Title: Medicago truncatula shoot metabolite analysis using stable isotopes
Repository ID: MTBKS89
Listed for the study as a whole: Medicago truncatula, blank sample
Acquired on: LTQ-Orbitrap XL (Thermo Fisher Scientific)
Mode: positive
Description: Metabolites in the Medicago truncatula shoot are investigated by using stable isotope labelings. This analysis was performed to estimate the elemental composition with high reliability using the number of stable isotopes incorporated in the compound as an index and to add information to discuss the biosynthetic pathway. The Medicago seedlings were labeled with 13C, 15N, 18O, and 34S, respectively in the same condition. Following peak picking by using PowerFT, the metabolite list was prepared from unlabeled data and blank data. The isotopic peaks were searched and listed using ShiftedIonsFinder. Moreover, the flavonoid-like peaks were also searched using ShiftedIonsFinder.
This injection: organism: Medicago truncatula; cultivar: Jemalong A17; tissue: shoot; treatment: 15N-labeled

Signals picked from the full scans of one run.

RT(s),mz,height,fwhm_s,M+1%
1001,324.202,1.2e5,17,16
1003,524.144,2.6e5,8,26
1003,505.240,2.4e5,10,21
1003,430.229,1.3e5,8,-
1003,391.122,1.1e5,10,-
1005,325.150,7.6e5,8,15
1005,163.097,6.8e5,8,8
1005,202.565,5.9e5,8,15
1005,191.057,4.2e5,8,-
1005,117.091,2.6e5,10,-
1005,666.319,2.4e5,8,-
1005,344.123,2.3e5,8,27
1005,409.103,2.0e5,10,17
1005,671.275,1.6e5,8,-
1005,369.114,1.6e5,10,-
1005,370.208,1.5e5,8,17
1005,182.052,1.5e5,8,-
1007,405.138,5.7e5,8,15
1007,386.203,3.7e5,8,17
1007,400.182,2.1e5,12,-
1007,376.180,1.6e5,10,-
1009,383.155,5.9e5,10,18
1009,102.034,3.4e5,49,-
1009,341.150,1.3e5,10,18
1009,339.156,1.2e5,10,-
1011,353.145,1.3e5,17,-
1014,303.082,4.4e5,11,-
1016,357.108,6.6e5,8,17
1016,355.114,4.4e5,11,-
1016,356.111,3.4e5,11,-
1016,302.085,2.7e5,11,-
1016,379.090,1.6e5,11,-
1018,235.095,7.4e5,11,10
1018,234.098,4.5e5,11,8
1018,411.187,1.9e5,8,16
1018,257.077,1.6e5,11,-
1018,339.202,1.5e5,22,15
1018,281.160,1.5e5,10,-
1020,389.121,5.8e5,10,17
1020,353.135,4.3e5,8,15
1020,419.119,2.7e5,8,-
1020,354.132,2.4e5,10,14
1020,424.182,1.7e5,8,-
1020,335.124,1.2e5,10,-
1020,441.101,1.2e5,8,-
1022,229.048,7.0e5,12,9
1022,195.088,4.6e5,47,-
1022,228.051,2.9e5,12,9
1024,394.135,1.5e5,12,18
1024,366.213,1.4e5,8,-
1024,223.133,1.3e5,22,-
1026,309.163,3.3e5,12,16
1026,307.169,2.5e5,12,11
1026,308.166,1.8e5,12,14
1028,127.039,7.7e5,6,7
1028,327.143,5.6e5,10,-
1028,338.218,5.3e5,10,16
1028,183.042,4.3e5,13,13
1028,497.115,2.4e5,8,-
1028,347.066,2.3e5,13,12
1028,315.142,2.3e5,10,10
1028,310.187,2.0e5,10,-
1028,623.254,1.7e5,8,-
1028,414.198,1.7e5,10,-
1028,113.096,1.5e5,10,-
1028,326.151,1.3e5,8,-
1030,273.097,6.3e5,10,13
1030,636.203,6.1e5,8,48
1030,655.177,5.2e5,10,31
1030,539.162,4.8e5,10,26
1030,557.172,4.8e5,10,24
1030,347.074,3.5e5,10,12
1030,963.289,2.8e5,10,-
1030,479.104,2.8e5,10,-
1030,661.194,2.6e5,10,30
1030,393.071,2.5e5,13,17
1030,599.219,2.5e5,8,-
1030,249.061,2.5e5,10,8
1030,397.171,2.2e5,10,18
1030,419.153,1.5e5,10,-
1030,353.083,1.5e5,13,16
1030,641.188,1.3e5,10,-
1030,379.082,1.2e5,11,-
1030,379.161,1.2e5,10,-
1032,268.082,5.9e5,10,11
1032,295.176,3.1e5,10,15
1032,493.156,1.7e5,8,21
1032,340.234,1.6e5,10,-
1032,625.269,1.5e5,8,-
1032,269.079,1.4e5,10,-
1034,247.093,4.0e5,10,9
1034,115.112,1.9e5,10,-
1034,248.090,1.8e5,8,-
1034,317.158,1.6e5,8,-
1034,277.165,1.2e5,10,-
1038,361.111,4.8e5,10,14
1038,511.183,2.6e5,10,-
1038,384.187,2.5e5,10,26
1038,422.239,2.2e5,8,19
1038,407.228,2.1e5,8,19
1038,424.255,2.0e5,8,20
1038,510.186,1.8e5,10,-
1038,429.210,1.5e5,8,16
1038,512.180,1.3e5,10,-
1038,509.189,1.3e5,10,-
1038,427.195,1.1e5,10,22
1040,303.108,1.6e5,10,-
1040,339.129,1.6e5,16,-
1040,321.119,1.3e5,16,-
1044,429.161,1.5e5,9,-
1047,209.140,5.3e5,7,12
1047,391.158,4.8e5,7,15
1047,349.119,4.7e5,7,-
1047,345.131,3.7e5,7,16
1047,204.065,2.7e5,6,-
1047,348.122,2.5e5,7,-
1047,295.103,2.3e5,7,-
1047,237.134,1.2e5,6,-
1047,302.124,1.2e5,6,-
1047,369.176,1.2e5,6,-
1049,346.128,1.7e5,7,19
1049,507.211,1.2e5,7,-
1050,543.219,7.4e5,7,19
1050,555.204,5.7e5,5,44
1050,574.262,4.7e5,7,-
1050,554.207,4.1e5,5,-
1050,233.165,2.4e5,7,-
1050,207.081,2.0e5,8,-
1050,544.216,1.7e5,7,-
1050,209.097,1.6e5,11,-
1050,553.209,1.4e5,7,-
1050,551.216,1.3e5,5,-
1050,291.044,1.3e5,9,-
1050,207.080,1.3e5,11,-
1050,237.087,1.2e5,8,-
1051,146.060,5.9e5,9,10
1051,147.057,3.7e5,7,9
1051,125.986,3.1e5,91,-
1051,144.081,2.7e5,7,-
1051,289.050,2.5e5,9,-
1051,207.086,2.2e5,9,13
1051,132.081,1.9e5,9,-
1051,207.084,1.8e5,8,17
1051,449.129,1.4e5,5,-
1051,609.303,1.4e5,8,25
1051,145.078,1.3e5,8,-
1052,167.013,4.1e5,91,-
1052,207.087,3.8e5,9,8
1052,159.092,2.3e5,8,-
1052,161.086,1.2e5,8,-
1052,200.109,1.2e5,9,-
1054,601.262,6.9e5,7,21
1054,205.085,1.7e5,9,-
1055,387.163,6.4e5,8,17
1055,202.068,2.8e5,7,-
1055,283.134,1.9e5,8,14
1055,167.107,1.8e5,7,-
1055,185.118,1.6e5,4,-
1055,623.210,1.6e5,7,25
1055,602.257,1.6e5,5,-
1055,410.239,1.3e5,7,-
1055,203.128,1.2e5,8,-
1056,379.161,3.5e5,5,13
1056,397.171,3.2e5,7,13
1056,414.198,2.9e5,7,18
1056,419.153,2.3e5,7,-
1056,593.199,2.0e5,8,24
1058,207.098,3.5e5,13,-
1058,135.102,3.1e5,11,-
1058,436.146,1.6e5,6,-
1058,180.160,1.3e5,8,-
1061,406.135,4.5e5,9,18
1061,411.091,1.7e5,9,18
1061,430.139,1.7e5,7,17
1061,450.198,1.3e5,7,18
1061,555.215,1.3e5,6,-
1062,353.135,3.4e5,10,16
1062,354.132,1.6e5,10,18
1062,265.105,1.6e5,10,-
1062,264.108,1.3e5,10,-
1062,376.180,1.1e5,6,-
1062,613.178,1.1e5,10,32
1064,195.088,4.5e5,28,-
1066,328.233,3.2e5,9,18
1066,283.108,2.7e5,11,16
1066,300.202,2.4e5,9,12
1066,282.111,2.0e5,11,12
1066,278.164,1.7e5,7,16
1066,283.176,1.3e5,9,-
1066,281.114,1.2e5,11,-
1067,406.171,3.4e5,10,19
1069,340.161,3.0e5,10,15
1069,371.160,1.5e5,10,-
1069,345.116,1.4e5,10,-
1071,424.255,4.1e5,8,20
1071,205.084,3.2e5,10,8
1071,209.154,2.3e5,8,-
1071,503.261,1.9e5,10,43
1071,429.210,1.8e5,8,-
1071,321.118,1.6e5,10,-
1071,356.156,1.6e5,10,-
1071,295.129,1.3e5,8,-
1071,426.234,1.1e5,8,-
1074,421.146,6.0e5,9,-
1074,422.143,4.6e5,9,14
1074,196.061,4.3e5,9,-
1074,375.093,3.0e5,9,17
1074,316.212,2.2e5,9,23
1074,426.101,2.2e5,9,-
1074,343.187,2.0e5,11,16
1074,358.114,1.9e5,9,16
1074,404.119,1.8e5,9,-
1074,427.098,1.5e5,9,18
1074,403.197,1.4e5,9,-
1074,386.109,1.3e5,9,-
1074,380.096,1.3e5,9,-
1074,405.117,1.2e5,9,-
1076,243.063,5.9e5,11,11
1076,405.137,5.6e5,9,17
1076,511.183,3.8e5,9,46
1076,428.213,2.8e5,9,-
1076,242.066,2.7e5,11,-
1076,510.186,2.7e5,9,-
1076,323.088,1.9e5,13,12
1076,365.145,1.9e5,13,13
1076,383.155,1.8e5,11,-
1076,509.189,1.7e5,9,-
1078,368.228,1.7e5,11,-
1078,458.188,1.2e5,11,-
1080,331.100,5.3e5,8,13
1080,194.550,2.3e5,8,13
1080,231.050,1.6e5,15,11
1080,342.213,1.6e5,8,-
1080,291.108,1.5e5,8,-
1080,555.215,1.2e5,8,-
1082,411.187,1.2e5,31,13
1084,401.171,5.1e5,9,20
1084,399.177,3.1e5,9,-
1084,400.174,2.5e5,9,-
1084,127.039,1.6e5,13,-
1084,392.119,1.3e5,11,-
1086,478.193,5.2e5,9,22
1086,455.117,5.0e5,9,23
1086,215.105,4.4e5,9,9
1086,214.108,3.8e5,9,11
1089,398.203,4.9e5,17,19
1089,347.132,4.0e5,9,13
1089,163.097,3.5e5,11,-
1089,325.150,3.0e5,9,13
1089,382.208,2.1e5,20,15
1089,387.163,1.7e5,11,19
1089,202.565,1.5e5,9,-
1089,403.158,1.3e5,17,-
1093,367.160,3.5e5,11,14
1093,175.148,2.2e5,9,-
1093,406.244,2.1e5,9,-
1093,235.131,2.1e5,11,-
1093,411.200,2.1e5,9,-
1093,353.196,1.4e5,9,-
1093,234.134,1.3e5,11,-
1093,184.003,1.1e5,66,-
1095,370.171,1.7e5,8,-
1095,335.134,1.2e5,8,-
1097,403.197,6.0e5,10,19
1099,249.061,6.2e5,10,10
1099,325.134,5.0e5,8,20
1099,324.137,3.4e5,10,29
1099,222.071,2.4e5,10,16
1099,368.192,2.4e5,8,-
1099,319.152,1.9e5,10,-
1099,210.563,1.9e5,8,18
1099,429.166,1.6e5,8,-
1099,305.124,1.6e5,10,-
1099,662.288,1.5e5,8,-
1099,323.134,1.5e5,8,-
1099,323.140,1.4e5,10,-
1099,231.050,1.3e5,10,-
1099,201.558,1.3e5,8,-
1099,407.087,1.2e5,10,-
1101,433.135,6.9e5,10,-
1101,384.187,2.7e5,10,15
1101,349.150,1.6e5,12,13
1101,455.117,1.4e5,10,-
1103,102.034,3.5e5,79,-
1103,132.004,1.5e5,221,-
1103,382.171,1.3e5,12,18
1103,414.198,1.2e5,12,-
1103,569.251,1.1e5,8,-
1105,195.088,4.6e5,985,-
1105,305.077,2.6e5,10,-
1105,371.160,1.7e5,8,-
1105,173.030,1.2e5,221,-
1105,369.166,1.1e5,10,-
1107,187.560,6.0e5,8,16
1107,163.060,2.4e5,8,-
1107,340.197,2.1e5,8,15
1107,297.123,1.6e5,10,-
1107,379.092,1.5e5,8,-
1107,145.050,1.3e5,16,-
1109,382.208,2.4e5,10,-
1109,365.181,1.6e5,10,-
1109,359.134,1.4e5,10,-
1109,197.081,1.3e5,10,-
1109,387.163,1.2e5,10,-
1111,470.224,2.1e5,10,-
1111,461.101,1.4e5,10,19
1111,453.197,1.2e5,10,-
1111,475.179,1.2e5,8,-
1113,390.140,2.7e5,10,18
1113,331.129,1.3e5,10,-
1115,365.145,3.4e5,10,17
1115,299.077,3.3e5,10,-
1115,383.155,2.2e5,10,-
1115,211.055,1.5e5,8,-
1115,135.102,1.3e5,10,-
1117,399.166,6.3e5,10,20
1117,439.158,5.1e5,10,22
1117,427.195,4.2e5,9,23
1117,425.203,3.5e5,9,21
1117,191.143,2.9e5,9,-
1117,222.083,2.5e5,7,-
1117,387.202,2.3e5,9,-
1117,237.112,2.1e5,10,-
1117,364.124,2.1e5,10,-
1117,228.065,1.5e5,10,-
1117,437.145,1.2e5,10,44
1119,231.050,2.0e5,9,-
1119,127.039,1.9e5,5,-
1119,335.134,1.7e5,7,-
1119,317.124,1.5e5,7,-
1119,375.127,1.4e5,9,-
1119,450.271,1.4e5,9,-
1119,510.256,1.4e5,7,-
1119,530.214,1.3e5,7,41
1119,332.135,1.2e5,7,-
1121,370.171,4.2e5,9,16
1121,344.229,2.0e5,8,-
1121,744.366,1.3e5,7,-
1122,471.082,2.9e5,11,20
1122,372.260,2.9e5,8,16
1122,433.149,2.2e5,11,-
1122,173.526,2.0e5,13,-
1122,407.087,1.9e5,13,-
1122,309.191,1.8e5,8,-
1122,331.151,1.8e5,8,-
1122,361.081,1.6e5,13,-
1122,354.249,1.5e5,8,-
1122,368.156,1.3e5,15,20
1124,397.108,7.7e5,10,41
1124,777.244,5.4e5,8,37
1124,201.558,4.5e5,13,18
1124,793.209,4.5e5,10,33
1124,558.172,4.4e5,8,46
1124,910.321,3.9e5,8,36
1124,452.108,3.4e5,10,38
1124,774.236,2.9e5,6,57
1124,471.091,2.5e5,8,25
1124,829.236,2.1e5,6,32
1124,108.284,1.9e5,8,-
1124,613.172,1.8e5,8,62
1124,450.162,1.6e5,8,18
1124,880.299,1.4e5,6,-
1124,799.227,1.4e5,8,28
1124,506.224,1.3e5,8,-
1124,340.169,1.1e5,10,-
1124,903.208,1.1e5,8,60
1124,668.173,1.1e5,6,-
1125,231.050,4.9e5,8,7
1125,433.124,4.8e5,8,-
1125,690.320,3.3e5,8,34
1125,497.115,3.3e5,8,21
1125,479.104,3.2e5,6,16
1125,571.188,2.7e5,6,15
1125,342.108,2.6e5,10,28
1125,503.172,2.6e5,8,51
1125,683.208,2.4e5,10,31
1125,645.262,2.2e5,6,35
1125,800.320,2.0e5,8,27
1125,314.076,1.8e5,10,-
1125,553.178,1.8e5,8,-
1125,105.018,1.6e5,10,-
1125,719.236,1.6e5,8,76
1125,305.124,1.5e5,10,-
1125,664.235,1.4e5,6,-
1125,361.090,1.3e5,11,-
1125,1005.336,1.1e5,8,40
1127,367.161,4.3e5,8,15
1127,281.160,2.9e5,8,-
1127,892.368,2.6e5,8,42
1127,782.367,1.3e5,6,-
1127,443.213,1.2e5,8,-
1129,155.155,4.5e5,8,13
1129,488.271,2.8e5,8,18
1129,326.218,2.4e5,8,-
1129,465.195,2.2e5,7,-
1129,888.373,1.9e5,7,-
1129,778.372,1.9e5,7,-
1129,372.166,1.3e5,7,-
1130,484.276,7.0e5,7,24
1130,461.200,6.1e5,7,22
